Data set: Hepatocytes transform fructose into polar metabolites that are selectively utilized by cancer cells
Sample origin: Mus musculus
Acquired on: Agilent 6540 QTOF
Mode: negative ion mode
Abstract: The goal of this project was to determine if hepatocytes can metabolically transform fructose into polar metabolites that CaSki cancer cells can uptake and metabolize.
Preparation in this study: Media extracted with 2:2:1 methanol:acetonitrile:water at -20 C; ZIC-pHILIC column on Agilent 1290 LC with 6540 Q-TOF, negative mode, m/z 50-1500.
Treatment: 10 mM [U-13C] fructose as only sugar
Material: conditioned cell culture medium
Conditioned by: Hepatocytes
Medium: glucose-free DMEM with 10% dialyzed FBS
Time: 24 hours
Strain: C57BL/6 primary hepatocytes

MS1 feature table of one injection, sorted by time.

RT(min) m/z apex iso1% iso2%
19.12 419.847 7.6e2 - -
19.12 238.982 7.1e2 - -
19.12 128.037 6.9e2 - -
19.14 461.902 1.1e3 - -
19.14 146.977 9.6e2 - -
19.14 367.889 7.7e2 - -
19.16 444.978 1.9e3 - -
19.16 196.940 1.9e3 - -
19.16 346.875 1.8e3 - -
19.16 117.957 6.8e2 - -
19.17 311.171 7.7e2 - -
19.17 98.967 6.7e2 - -
19.17 282.988 6.0e2 - -
19.17 180.988 5.8e2 - -
19.19 116.959 9.9e2 - -
19.19 1116.643 6.7e2 - -
19.19 644.975 5.9e2 - -
19.19 903.695 5.7e2 - -
19.21 172.966 8.5e2 - -
19.21 544.976 8.3e2 - -
19.21 191.014 5.9e2 - -
19.22 116.933 7.3e2 - -
19.22 791.740 6.5e2 - -
19.26 196.870 9.6e2 - -
19.26 95.982 9.0e2 - -
19.27 205.837 7.4e2 - -
19.27 149.004 6.2e2 - -
19.29 417.842 8.3e2 - -
19.29 158.993 6.5e2 - -
19.29 169.100 5.9e2 - -
19.29 182.938 5.7e2 - -
19.31 191.008 6.4e2 - -
19.32 982.008 1.1e3 - -
19.32 172.962 1.0e3 - -
19.32 284.268 9.2e2 - -
19.32 559.816 6.8e2 - -
19.32 272.982 6.3e2 - -
19.34 546.832 1.2e3 - -
19.34 877.705 6.9e2 - -
19.34 115.004 5.8e2 - -
19.36 238.983 8.7e2 - -
19.36 438.968 6.6e2 - -
19.36 203.841 6.3e2 - -
19.36 98.967 6.2e2 - -
19.37 117.959 6.9e2 - -
19.37 214.833 6.6e2 - -
19.37 205.841 5.9e2 - -
19.39 347.888 7.9e2 - -
19.39 185.085 6.4e2 - -
19.39 134.865 6.4e2 - -
19.39 311.172 6.1e2 - -
19.41 123.995 8.4e2 - -
19.41 158.996 6.6e2 - -
19.42 294.183 8.7e2 - -
19.42 325.187 7.3e2 - -
19.42 340.908 6.9e2 - -
19.42 658.784 6.8e2 - -
19.44 182.991 1.4e3 - -
19.44 176.846 7.6e2 - -
19.46 151.000 1.8e3 - -
19.46 895.368 7.3e2 - -
19.49 594.970 7.2e2 - -
19.49 168.970 6.6e2 - -
19.49 860.041 6.4e2 - -
19.49 212.837 5.7e2 - -
19.51 1089.635 7.8e2 - -
19.51 172.965 7.5e2 - -
19.52 111.001 7.9e2 - -
19.52 206.950 6.2e2 - -
19.54 444.975 1.5e3 - -
19.54 771.753 1.1e3 - -
19.54 649.816 6.2e2 - -
19.56 114.937 1.4e3 - -
19.56 544.970 8.6e2 - -
19.57 230.989 1.2e3 - -
19.57 419.838 7.3e2 - -
19.59 194.872 1.1e3 - -
19.59 561.885 6.3e2 - -
19.59 290.992 6.2e2 - -
19.61 1001.332 9.2e2 - -
19.61 559.819 7.7e2 - -
19.61 325.184 7.4e2 - -
19.62 1014.669 1.4e3 - -
19.62 280.989 9.9e2 - -
19.62 873.381 9.6e2 - -
19.62 428.840 8.4e2 - -
19.62 488.964 6.3e2 - -
19.62 652.800 5.8e2 - -
19.62 282.987 5.7e2 - -
19.64 182.993 1.2e3 - -
19.64 190.949 6.9e2 - -
19.66 877.714 1.0e3 - -
19.66 57.080 8.4e2 - -
19.67 162.962 2.0e3 - -
19.67 1116.650 1.1e3 - -
19.67 324.887 6.7e2 - -
19.67 205.834 6.7e2 - -
19.69 112.987 1.3e3 - -
19.69 256.240 1.1e3 - -
19.69 950.691 8.9e2 - -
19.69 979.341 8.5e2 - -
19.69 180.994 6.3e2 - -
19.69 651.820 5.7e2 - -
19.71 214.834 6.3e2 - -
19.72 895.373 8.4e2 - -
19.72 258.921 7.5e2 - -
19.72 1071.975 6.5e2 - -
19.72 186.977 5.9e2 - -
19.72 117.958 5.8e2 - -
19.74 490.972 9.5e2 - -
19.76 1001.341 8.3e2 - -
19.76 311.171 6.0e2 - -
19.77 185.975 9.6e2 - -
19.77 772.737 6.1e2 - -
19.79 426.841 9.1e2 - -
19.81 218.924 7.4e2 - -
19.81 825.063 6.4e2 - -
19.82 95.981 1.1e3 - -
19.82 463.894 6.0e2 - -
19.84 1248.602 1.1e3 - -
19.84 1120.640 7.5e2 - -
19.84 172.959 6.9e2 - -
19.86 897.711 1.3e3 - -
19.86 444.980 1.2e3 - -
19.86 981.998 9.7e2 - -
19.86 111.003 7.3e2 - -
19.86 212.842 5.7e2 - -
19.87 123.060 1.4e3 - -
19.87 258.915 9.3e2 - -
19.87 325.184 5.9e2 - -
19.89 348.876 1.2e3 - -
19.89 931.022 6.7e2 - -
19.89 218.926 6.3e2 - -
19.91 401.870 8.3e2 - -
19.91 186.973 8.0e2 - -
19.92 324.979 1.6e3 - -
19.92 338.910 1.1e3 - -
19.94 182.988 1.0e3 - -
19.94 1003.682 8.8e2 - -
19.94 1089.636 8.8e2 - -
19.94 149.001 7.1e2 - -
19.94 238.929 6.8e2 - -
19.94 754.095 6.6e2 - -
19.96 295.911 1.4e3 - -
19.96 280.984 1.1e3 - -
19.97 346.876 1.8e3 - -
19.97 256.241 1.2e3 - -
19.99 95.986 7.6e2 - -
19.99 579.814 6.8e2 - -
19.99 204.916 6.6e2 - -
19.99 873.716 6.3e2 - -
19.99 1205.613 5.8e2 - -
20.01 123.997 1.7e3 - -
20.02 983.693 1.0e3 - -
20.02 544.971 7.6e2 - -
20.02 143.033 7.5e2 - -
20.02 250.946 6.9e2 - -
20.02 128.037 6.5e2 - -
20.04 401.879 1.4e3 - -
20.04 802.741 1.1e3 - -
20.04 1003.671 1.0e3 - -
20.04 348.386 6.8e2 - -
20.06 844.726 1.8e3 - -
20.06 895.373 1.3e3 - -
20.06 651.808 6.4e2 - -
20.07 229.940 1.7e3 - -
20.07 125.902 1.6e3 - -
20.07 106.005 1.1e3 - -
20.07 426.848 1.0e3 - -
20.07 178.845 9.9e2 - -
20.07 1001.680 6.8e2 - -
20.07 99.043 6.5e2 - -
20.07 1155.960 5.9e2 - -
20.09 1085.312 7.7e2 - -
20.09 325.192 6.4e2 - -
20.11 897.717 1.4e3 - -
20.11 873.384 1.2e3 - -
20.11 1142.633 1.1e3 - -
20.11 230.990 9.9e2 - -
20.11 453.857 9.3e2 - -
20.11 143.036 8.0e2 - -
20.11 314.904 7.1e2 - -
20.11 845.226 6.0e2 - -
20.12 324.983 1.2e3 - -
20.12 96.983 1.2e3 - -
20.14 258.919 1.0e3 - -
20.14 981.996 9.5e2 42 -
20.14 1195.604 7.2e2 - -
20.16 194.871 9.1e2 - -
20.16 116.957 6.9e2 - -
20.16 368.891 6.8e2 - -
20.17 123.971 1.4e3 - -
20.17 966.017 1.4e3 - -
20.17 336.901 1.1e3 - -
20.17 250.941 8.2e2 - -
20.17 758.758 7.2e2 - -
20.17 430.847 7.2e2 - -
20.17 182.933 6.5e2 - -
20.17 294.186 6.5e2 - -
20.19 931.019 6.7e2 - -
